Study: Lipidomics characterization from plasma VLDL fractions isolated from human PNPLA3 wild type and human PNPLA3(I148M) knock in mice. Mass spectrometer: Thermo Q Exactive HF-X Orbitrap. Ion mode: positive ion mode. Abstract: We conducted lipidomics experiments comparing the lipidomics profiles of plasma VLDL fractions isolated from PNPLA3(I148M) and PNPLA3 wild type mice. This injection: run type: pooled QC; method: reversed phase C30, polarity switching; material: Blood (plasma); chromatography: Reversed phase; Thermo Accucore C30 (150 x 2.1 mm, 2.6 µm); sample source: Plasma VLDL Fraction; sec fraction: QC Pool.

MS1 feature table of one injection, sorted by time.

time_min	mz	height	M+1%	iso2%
12.28	294.154	2.6e5	-	-
12.28	208.147	2.2e5	-	-
12.28	208.142	2.2e5	-	-
12.28	757.620	2.1e5	-	-
12.28	856.572	2.0e5	-	-
12.28	244.140	1.9e5	-	-
12.28	425.365	1.9e5	-	-
12.28	723.707	1.9e5	-	-
12.28	229.154	1.9e5	-	-
12.29	747.680	5.5e5	-	-
12.29	681.578	4.6e5	55	-
12.29	206.103	4.1e5	-	-
12.29	268.102	2.5e5	-	-
12.29	215.079	2.0e5	-	-
12.29	288.921	1.9e5	-	-
12.29	719.649	1.9e5	-	-
12.30	1029.305	4.6e5	-	-
12.30	209.101	4.4e5	-	-
12.30	322.185	3.9e5	-	-
12.30	285.130	3.5e5	-	-
12.30	512.300	1.9e5	-	-
12.30	253.127	4.3e5	-	-
12.30	1071.325	3.5e5	-	-
12.30	360.323	3.0e5	-	-
12.30	243.109	2.5e5	-	-
12.30	375.389	2.5e5	-	-
12.30	231.145	2.4e5	-	-
12.30	339.345	2.4e5	-	-
12.30	388.211	2.1e5	-	-
12.30	785.687	1.9e5	-	-
12.30	226.129	1.9e5	-	-
12.30	1040.310	1.8e5	-	-
12.31	283.080	4.8e5	-	-
12.31	522.507	4.2e5	-	-
12.31	445.367	3.0e5	-	-
12.31	533.540	2.7e5	-	-
12.31	227.175	2.6e5	-	-
12.31	350.266	2.5e5	-	-
12.31	235.130	2.2e5	-	-
12.31	260.135	1.8e5	-	-
